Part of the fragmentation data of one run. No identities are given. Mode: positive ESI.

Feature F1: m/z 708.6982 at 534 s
59.0626, 141
263.2378, 20
264.2676, 13
265.2532, 30
407.3161, 142
409.3315, 999
411.3482, 213
435.3475, 160
437.3643, 14
575.5049, 180
603.5350, 720
632.6370, 55
650.6501, 14
691.5875, 41
706.3560, 11

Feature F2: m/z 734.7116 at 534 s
184.0734, 263
263.2353, 48
265.2509, 19
407.3104, 21
409.3322, 16
435.3475, 812
437.3636, 746
463.3781, 95
489.3910, 31
491.4147, 15
547.4738, 59
573.4915, 86
601.5219, 999
629.5517, 35
633.6357, 21
699.6046, 17
717.6036, 145

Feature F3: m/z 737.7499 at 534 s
59.0625, 6
88.1127, 206
264.2719, 19
436.3452, 9
437.3576, 18
438.3592, 16
439.3659, 10
440.3723, 16
579.5448, 16
601.5278, 7
603.5323, 21
604.5172, 11
604.5428, 14
614.6169, 9
632.6341, 155
635.6706, 6
650.6442, 64
684.6961, 6
702.5850, 29
720.5193, 12
720.5774, 12
737.7485, 999

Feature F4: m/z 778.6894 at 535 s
88.1116, 113
184.0702, 107
221.0487, 116
237.0432, 28
387.2902, 50
461.2904, 42
473.3337, 228
491.3399, 28
549.4913, 35
575.5083, 146
595.4550, 38
637.5340, 113
713.5718, 37
719.4482, 28
720.5773, 30
720.6053, 28
725.6096, 74
731.5800, 39
743.6201, 999
760.6216, 33
760.6582, 34
761.6395, 178

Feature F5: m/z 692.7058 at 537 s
59.0639, 82
301.1411, 225
302.1443, 152
337.2802, 29
339.2856, 61
413.2684, 531
414.2687, 791
577.5190, 195
601.5192, 65
604.5256, 24
643.6138, 55
657.6455, 105
657.6713, 24
672.6357, 25
674.6688, 63
674.7202, 25
675.4371, 19
675.4998, 85
675.6143, 38
675.6502, 78
675.6816, 88
692.7053, 999

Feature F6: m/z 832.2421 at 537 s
147.0645, 7
184.0729, 48
207.0335, 8
221.0844, 33
266.9985, 14
281.0487, 67
295.1022, 7
341.0204, 23
355.0698, 208
369.1187, 5
400.9881, 7
415.0405, 24
429.0894, 34
489.0500, 6
503.1068, 32
577.1260, 19
649.5300, 6
690.6519, 8
691.6489, 12
773.5104, 13
815.1978, 9
832.2429, 999

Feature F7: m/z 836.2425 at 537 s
184.0724, 342
185.0775, 32
281.0528, 19
283.0475, 27
343.0222, 18
355.0676, 28
356.0683, 37
357.0702, 81
358.0715, 39
359.0678, 31
416.0327, 17
547.4669, 16
563.4850, 17
573.4830, 15
575.4928, 17
602.5089, 15
651.5336, 432
778.5409, 15
801.6997, 21
833.5609, 22
833.9366, 21
836.2432, 999

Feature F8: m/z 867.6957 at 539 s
184.0737, 21
573.4811, 7
575.4960, 9
580.5380, 8
585.4514, 9
587.4749, 8
611.4770, 13
613.4805, 12
613.5144, 5
782.5712, 6
808.5699, 8
808.5971, 14
809.5901, 178
832.7363, 7
867.7068, 999

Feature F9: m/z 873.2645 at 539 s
59.0622, 45
184.0728, 549
185.0759, 49
815.6379, 25
815.7045, 39
856.7173, 30
873.2698, 999

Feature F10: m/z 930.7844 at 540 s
59.0629, 18
184.0726, 10
293.2087, 25
603.5355, 90
629.4811, 6
631.4940, 299
633.5079, 7
872.7095, 199
895.7346, 30
913.7543, 51
930.7890, 999

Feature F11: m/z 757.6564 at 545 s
59.0628, 43
81.0740, 5
147.9817, 7
165.0549, 6
184.0723, 99
185.0798, 14
355.0938, 9
411.3719, 18
412.3761, 6
573.4924, 11
574.4526, 11
574.4744, 29
601.5134, 17
601.5337, 15
621.4949, 15
623.4951, 19
626.5509, 8
698.4899, 44
740.5235, 8
740.5971, 25
755.2294, 17
757.6527, 999

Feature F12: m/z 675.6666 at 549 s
360.3527, 257
640.6281, 999
658.6398, 39
675.6654, 115

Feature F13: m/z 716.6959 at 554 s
59.0631, 205
575.4975, 14
601.5176, 8
609.2606, 5
698.6881, 11
699.5976, 13
714.4396, 7
716.6906, 999

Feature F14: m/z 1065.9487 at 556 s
113.1341, 11
149.0243, 69
167.0335, 20
261.1436, 11
279.1566, 63
360.3545, 28
391.2844, 999
392.2809, 24
408.3017, 29
638.6248, 12
639.6277, 12
640.6255, 590
658.6140, 17
658.6525, 12
675.6682, 238
1048.8611, 16
1065.9349, 439

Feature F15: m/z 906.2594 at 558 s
207.0305, 8
221.0833, 31
266.9961, 7
281.0519, 34
295.1020, 11
341.0172, 40
355.0698, 109
369.1196, 5
415.0353, 8
429.0882, 167
489.0487, 6
503.1083, 19
577.1233, 6
651.1493, 5
870.7598, 6
889.2213, 10
906.2602, 999

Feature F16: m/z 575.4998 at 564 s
147.1158, 15
149.0222, 89
149.1352, 20
150.0253, 26
173.1295, 20
175.1477, 18
189.1681, 15
197.0788, 297
203.1825, 15
205.0870, 51
206.0889, 39
223.0950, 14
231.2138, 17
237.1132, 33
279.1593, 139
280.1633, 149
331.1985, 18
479.3155, 18
493.3400, 24
557.4050, 15
573.6852, 16
575.5027, 999

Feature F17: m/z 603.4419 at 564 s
135.1170, 9
149.1339, 9
161.1311, 8
163.1474, 8
175.1472, 8
181.0846, 8
197.0802, 230
203.1783, 9
211.0996, 8
215.1806, 8
231.1001, 8
237.1114, 16
263.1255, 7
265.2534, 9
351.3058, 11
353.3199, 9
407.3682, 10
419.3692, 11
507.3510, 8
571.4136, 22
585.4338, 38
603.4412, 999

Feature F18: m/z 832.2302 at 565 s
184.0729, 415
207.0332, 41
221.0835, 193
266.9953, 43
281.0509, 281
295.1008, 52
326.9734, 38
341.0223, 94
355.0701, 999
415.0411, 132
429.0880, 139
489.0556, 42
503.1093, 123
575.5163, 40
577.1118, 43
577.1356, 107
577.5239, 56
603.5334, 42
647.4970, 39
649.5242, 61
773.5166, 99
815.1928, 44

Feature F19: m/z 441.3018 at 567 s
121.1021, 16
135.1180, 19
151.0736, 15
181.0825, 27
189.1644, 16
195.1027, 27
197.0795, 362
205.0839, 17
219.1002, 17
221.1190, 25
223.0962, 17
231.0980, 25
231.2114, 38
237.1116, 20
245.1139, 15
263.1296, 34
273.1492, 21
391.2653, 26
395.2982, 42
409.2717, 66
423.2917, 135
441.2993, 999

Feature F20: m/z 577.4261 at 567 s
149.1329, 11
163.1502, 8
175.1450, 14
189.1625, 12
197.0809, 283
217.1895, 9
231.2078, 11
237.1132, 17
263.1259, 10
280.1645, 9
281.1588, 8
381.3515, 8
393.3502, 8
413.2677, 10
441.2932, 8
467.3240, 8
481.3266, 12
495.3587, 28
545.3975, 22
559.4171, 37
560.2443, 11
577.4265, 999

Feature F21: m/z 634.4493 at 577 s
133.0843, 56
177.1109, 14
209.1204, 20
235.1311, 5
247.2039, 37
265.1635, 11
291.2345, 79
335.2476, 58
491.2954, 23
599.6090, 34
616.6102, 48
617.4274, 210
617.5850, 22
617.6069, 15
617.6348, 17
632.5146, 18
634.4542, 999

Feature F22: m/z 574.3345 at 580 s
149.0224, 517
205.0855, 390
279.1599, 999
296.1941, 54
574.3387, 112

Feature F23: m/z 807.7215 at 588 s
59.0632, 27
184.0728, 663
185.0752, 87
547.4658, 28
548.4676, 30
797.6651, 34
804.9861, 38
807.7101, 999

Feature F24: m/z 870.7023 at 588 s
547.4744, 43
548.4727, 103
549.4783, 97
570.4589, 123
571.4691, 265
572.4755, 276
573.4866, 946
574.4917, 298
575.4962, 403
576.5059, 138
577.5108, 152
596.4761, 94
597.4826, 201
598.4917, 267
599.5005, 677
600.5085, 55
601.5168, 160
602.5192, 109
603.5259, 139
835.7122, 103
853.7231, 999
867.9677, 41

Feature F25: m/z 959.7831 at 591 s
59.0631, 29
598.5110, 5
662.5794, 5
827.6468, 6
872.7292, 11
874.6940, 36
899.6797, 153
900.6824, 15
901.7208, 59
959.7904, 999

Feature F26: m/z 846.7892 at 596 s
545.4550, 62
546.4608, 179
547.4696, 451
548.4759, 830
549.4794, 883
550.4911, 236
551.4951, 245
571.4718, 62
572.4760, 217
573.4839, 502
574.4915, 857
575.4949, 999
576.5065, 107
577.5094, 119
599.5011, 99
600.5078, 370
601.5114, 527
602.5219, 85
603.5253, 121
811.7090, 120
829.7208, 724
844.0412, 50

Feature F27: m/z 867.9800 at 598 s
200.0913, 43
285.2431, 109
293.2264, 52
311.2290, 121
311.2511, 81
523.4747, 999
563.7917, 127
563.8417, 72
564.7892, 172
575.5058, 55
576.5135, 137
579.5167, 128
580.5481, 110
590.5845, 74
595.4744, 430
595.4988, 136
597.4903, 56
623.4677, 76
623.5096, 416
780.5955, 64
809.5801, 195
851.7162, 434

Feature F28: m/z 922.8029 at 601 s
311.2374, 72
312.2434, 70
575.5040, 427
576.5080, 999
577.5118, 911
597.4878, 46
599.5040, 216
601.5181, 129
602.5226, 120
603.5262, 115
622.4921, 171
623.4982, 284
624.5057, 126
625.5190, 476
627.5350, 63
648.5043, 112
649.5157, 183
650.5251, 131
651.5267, 220
887.7422, 51
905.7574, 671
919.8322, 54

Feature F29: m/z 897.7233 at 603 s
261.2215, 62
263.2373, 46
337.2752, 46
339.2891, 42
550.4909, 57
574.4924, 54
575.5042, 86
576.5074, 131
597.4884, 390
598.4922, 615
599.5038, 610
600.5063, 841
601.5198, 378
602.5224, 593
603.5360, 46
604.5375, 80
624.5091, 89
625.5211, 51
626.5236, 116
862.7396, 148
880.7473, 999
894.9053, 67

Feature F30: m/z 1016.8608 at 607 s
88.1117, 73
547.4670, 20
550.4886, 30
573.4841, 71
574.4853, 89
575.5037, 53
576.4963, 25
601.5190, 46
602.5255, 26
677.4332, 19
677.4713, 16
703.4741, 22
763.4730, 17
851.7045, 40
852.7130, 65
852.7498, 28
956.7271, 26
981.8552, 30
998.7025, 20
999.6238, 33
999.6927, 545
1016.8680, 999

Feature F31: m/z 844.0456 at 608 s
184.0750, 289
547.4695, 999
547.4976, 500
573.4641, 681
575.5158, 171
598.4945, 522
601.5075, 349
825.8238, 613

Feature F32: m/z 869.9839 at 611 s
184.0780, 415
549.4861, 191
550.5007, 287
573.4657, 195
573.4913, 781
574.4889, 489
575.5076, 196
597.5111, 299
599.5046, 999
601.5113, 901
782.5747, 970
851.8416, 298
853.7241, 596

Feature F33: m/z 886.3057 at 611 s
538.4996, 17
552.5176, 16
563.5112, 18
564.5084, 16
565.5124, 16
580.8535, 16
581.8386, 476
582.8341, 34
586.4791, 23
587.5030, 97
588.5005, 17
589.4951, 18
589.5255, 101
599.4953, 25
600.4914, 18
601.5269, 55
612.5120, 15
613.8945, 253
614.8962, 33
615.5404, 35
869.7591, 59
886.2966, 999

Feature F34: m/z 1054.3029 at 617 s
207.0260, 5
221.0784, 20
221.0918, 16
281.0509, 89
295.1090, 17
341.0203, 11
341.0363, 5
355.0723, 121
369.1187, 14
415.0314, 16
429.0791, 39
429.1054, 24
489.0742, 8
503.1107, 64
577.1262, 23
853.7365, 5
1037.2562, 18
1037.2908, 18
1054.3010, 999

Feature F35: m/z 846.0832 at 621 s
184.0790, 136
547.4515, 468
548.4779, 429
549.4875, 625
550.5270, 78
573.4827, 80
573.5047, 160
574.4779, 160
574.4988, 308
575.5007, 999
661.6034, 257
758.5693, 826

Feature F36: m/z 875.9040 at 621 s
239.2376, 26
245.2269, 25
263.2373, 89
264.2414, 24
265.2528, 69
266.2570, 33
313.2745, 42
339.2899, 46
340.2939, 27
573.4874, 32
574.4924, 64
575.5010, 782
576.5050, 999
577.5162, 575
578.5197, 762
601.5169, 636
602.5212, 843
603.5341, 398
604.5353, 581
840.7541, 91
858.7618, 560
872.9967, 84

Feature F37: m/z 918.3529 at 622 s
611.8848, 25
611.9385, 18
612.8867, 296
613.8921, 999
614.9001, 296
615.8963, 25
915.4218, 26
918.3535, 815

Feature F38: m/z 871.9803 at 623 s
184.0701, 268
263.2451, 210
572.4841, 345
573.4852, 438
573.5062, 133
574.4933, 999
575.4799, 121
575.5072, 494
576.5313, 138
597.4863, 106
599.4941, 106
599.5130, 317
600.4848, 106
600.5118, 756
601.5115, 247
601.5221, 159
756.6555, 119
784.5964, 81
853.8303, 84
853.8601, 126
854.7544, 211
855.7842, 126

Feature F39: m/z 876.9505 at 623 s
263.2370, 40
264.2402, 34
265.2507, 31
266.2556, 20
313.2735, 19
314.2776, 20
339.2889, 18
340.2923, 18
574.4892, 52
575.5018, 403
576.5059, 858
577.5099, 999
578.5209, 731
579.5243, 749
601.5186, 282
602.5219, 802
603.5250, 935
604.5389, 193
605.5408, 239
841.7548, 63
859.7658, 362
873.9904, 54

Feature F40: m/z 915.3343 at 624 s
609.8655, 79
610.8728, 590
611.8790, 628
612.8849, 438
613.8913, 185
614.8972, 26
912.4179, 11
915.3333, 999

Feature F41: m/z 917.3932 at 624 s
610.8718, 15
610.9321, 17
611.8800, 229
612.8849, 999
613.8917, 775
614.8961, 148
615.8964, 12
914.4153, 29

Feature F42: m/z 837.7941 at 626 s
239.2376, 12
535.4742, 15
536.4790, 22
537.4868, 243
538.4910, 519
549.4901, 60
550.4926, 132
551.5037, 102
552.5059, 228
563.5040, 476
564.5069, 999
565.5198, 51
566.5200, 121
577.5188, 278
578.5226, 586
591.5356, 19
592.5394, 59
652.5383, 12
820.7504, 36
835.0960, 16

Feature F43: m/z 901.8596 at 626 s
263.2371, 72
264.2406, 37
265.2525, 51
339.2899, 69
340.2936, 41
576.5079, 50
577.5187, 34
578.5234, 78
599.5040, 198
600.5074, 329
601.5174, 754
602.5212, 999
603.5337, 563
604.5364, 762
605.5533, 46
606.5506, 93
627.5353, 49
628.5396, 117
630.5547, 33
866.7697, 127
884.7780, 715
898.9296, 79

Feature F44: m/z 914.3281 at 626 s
592.5397, 6
601.5154, 68
602.5229, 8
603.5320, 8
604.5377, 9
608.8644, 25
609.8668, 274
610.8734, 303
611.8807, 241
612.8846, 140
613.8865, 53
614.8973, 7
615.5320, 63
617.5472, 57
897.7990, 18
914.3292, 999

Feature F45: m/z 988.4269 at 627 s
88.1130, 76
643.5725, 5
830.7277, 12
903.7206, 7
905.7471, 25
905.7711, 12
906.7618, 414
930.7281, 7
930.7671, 26
988.4206, 999

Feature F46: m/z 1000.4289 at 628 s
102.1264, 80
118.0863, 51
373.0956, 48
575.5079, 147
602.5119, 92
604.5335, 56
651.5306, 162
653.5361, 54
655.5677, 475
699.5336, 70
699.5568, 90
701.5835, 95
817.5211, 52
906.7613, 88
919.6377, 75
931.7550, 59
931.7751, 50
932.7319, 59
932.7817, 140
945.6979, 51
983.8139, 136
1000.4348, 999

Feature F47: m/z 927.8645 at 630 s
339.2891, 76
577.5185, 232
578.5222, 373
599.5010, 94
600.5067, 174
601.5156, 119
602.5216, 209
603.5339, 387
604.5381, 707
605.5500, 72
606.5522, 142
625.5172, 99
626.5212, 202
627.5340, 475
628.5378, 940
629.5487, 204
630.5529, 416
632.5663, 96
653.5508, 161
654.5530, 407
892.7834, 122
910.7938, 999

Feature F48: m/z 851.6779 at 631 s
239.2375, 40
240.2413, 22
265.2534, 31
266.2570, 17
313.2751, 22
314.2787, 14
549.4891, 63
550.4916, 109
551.5028, 558
552.5059, 671
576.6816, 22
577.5182, 792
578.5220, 999
579.5333, 41
580.0986, 13
580.5333, 66
605.5483, 21
606.5548, 52
834.7641, 72
849.0706, 38

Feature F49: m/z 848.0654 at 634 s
547.4628, 302
547.4957, 184
548.4755, 123
548.4946, 291
549.4918, 246
550.4933, 533
551.5013, 92
573.5099, 267
574.4792, 139
574.4979, 204
574.5329, 157
575.5008, 999
575.5195, 236
576.4940, 389
576.5151, 979
577.5257, 94
601.5078, 161
602.5182, 305
603.5380, 129
787.6366, 74
830.7312, 264
830.8112, 189

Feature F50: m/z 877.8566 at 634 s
239.2373, 23
247.2419, 14
265.2530, 53
266.2567, 28
313.2743, 20
339.2910, 24
340.2938, 15
550.4915, 16
575.5040, 200
576.5068, 317
577.5173, 731
578.5210, 999
579.5351, 226
580.5357, 212
602.6129, 13
603.5333, 567
604.5373, 818
605.5535, 61
606.5506, 142
842.7675, 19
860.7803, 178
875.0057, 51

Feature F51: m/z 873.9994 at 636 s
184.0729, 52
573.4926, 302
574.4904, 588
575.4995, 560
576.5084, 999
577.5127, 50
577.5297, 55
591.5417, 98
599.4989, 161
600.5071, 352
601.5186, 307
602.5267, 627
603.5317, 159
604.5237, 32
856.7526, 466

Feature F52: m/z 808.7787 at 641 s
184.0722, 572
185.0761, 50
509.4951, 217
523.4766, 84
535.5068, 999
537.5232, 433
549.4765, 65
549.4955, 112
549.5286, 33
551.5070, 56
563.5376, 486
667.5756, 31
748.5572, 78
790.6608, 43
791.7444, 205
805.9952, 31
808.7737, 650

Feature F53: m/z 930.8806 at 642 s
265.2510, 12
575.5010, 13
600.5021, 18
601.5175, 84
602.5232, 38
603.5370, 576
604.5366, 24
605.5503, 34
606.5586, 30
607.5631, 32
628.5383, 24
629.5475, 95
630.5533, 67
631.5671, 999
632.5723, 52
633.5784, 121
657.5796, 29
659.6033, 14
895.7952, 25
913.8231, 146

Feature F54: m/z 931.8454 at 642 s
59.0622, 11
601.5212, 9
602.5188, 14
603.5345, 87
604.5377, 160
629.5467, 7
630.5472, 17
631.5649, 138
632.5703, 269
633.5828, 15
634.5837, 20
914.8199, 36
931.8521, 999

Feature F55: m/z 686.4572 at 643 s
71.0876, 13
113.1301, 13
149.0226, 240
167.0329, 66
205.0850, 70
261.1500, 28
261.1653, 16
279.1598, 323
341.0109, 27
343.0253, 39
357.0766, 15
391.2809, 999
408.3113, 42
429.0860, 12
431.0894, 27
523.4670, 45
686.4501, 199

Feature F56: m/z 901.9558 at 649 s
263.2354, 19
265.2554, 16
339.2917, 16
578.5137, 21
600.5170, 26
601.5213, 539
602.5244, 999
603.5359, 281
604.5339, 590
866.7949, 16
884.7794, 188
898.9451, 20
901.9440, 35

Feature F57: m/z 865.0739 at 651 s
563.5425, 208
564.5446, 526
565.5447, 719
567.5483, 24
577.5198, 207
578.5166, 165
579.5321, 585
589.5533, 230
590.5587, 625
591.5588, 999
592.5492, 32
593.5765, 42
604.5156, 23
605.5346, 29
605.5550, 53
607.5520, 33
815.8635, 26
829.8293, 35
829.8740, 30
847.7985, 156
847.8318, 57
847.8629, 54

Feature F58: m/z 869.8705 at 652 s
254.2566, 12
579.5350, 157
580.5394, 638
581.5419, 999
582.5450, 849
867.0495, 18

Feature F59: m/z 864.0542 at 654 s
562.5304, 22
563.5388, 461
564.5436, 902
565.5556, 33
566.5607, 62
576.5087, 24
577.5195, 98
578.5206, 214
589.5546, 447
590.5595, 999
591.5701, 25
592.5741, 53
603.5358, 19
604.5369, 55
846.7995, 325

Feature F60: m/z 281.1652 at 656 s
57.0737, 13
65.0413, 13
121.0289, 42
122.0287, 10
122.0358, 18
123.0335, 38
149.0230, 646
150.0262, 882
151.0283, 999
160.9923, 13
205.0845, 47
206.0885, 105
207.0910, 205
281.1645, 317

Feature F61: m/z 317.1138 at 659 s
88.1101, 25
88.1150, 74
98.9754, 43
256.9613, 119
275.1580, 29
282.2405, 73
282.2543, 59
300.2633, 106
317.1157, 999

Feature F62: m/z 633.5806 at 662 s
633.2951, 77
633.3432, 33
633.3814, 51
633.4263, 102
633.4661, 43
633.4952, 68
633.5287, 50
633.5807, 999
633.6469, 60
633.6875, 217
633.7408, 13
633.9067, 43
633.9333, 60
633.9653, 26

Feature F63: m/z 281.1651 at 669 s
93.0336, 10
121.0284, 36
122.0312, 30
123.0341, 30
149.0225, 565
150.0264, 769
151.0284, 999
205.0870, 39
206.0901, 84
207.0915, 225
281.1659, 276

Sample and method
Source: Mus musculus
Sample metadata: material: tibialis anterior skeletal muscle; health: muscular dystrophy model; genotype: mdx/mTR mutant; method: positive mode
Project: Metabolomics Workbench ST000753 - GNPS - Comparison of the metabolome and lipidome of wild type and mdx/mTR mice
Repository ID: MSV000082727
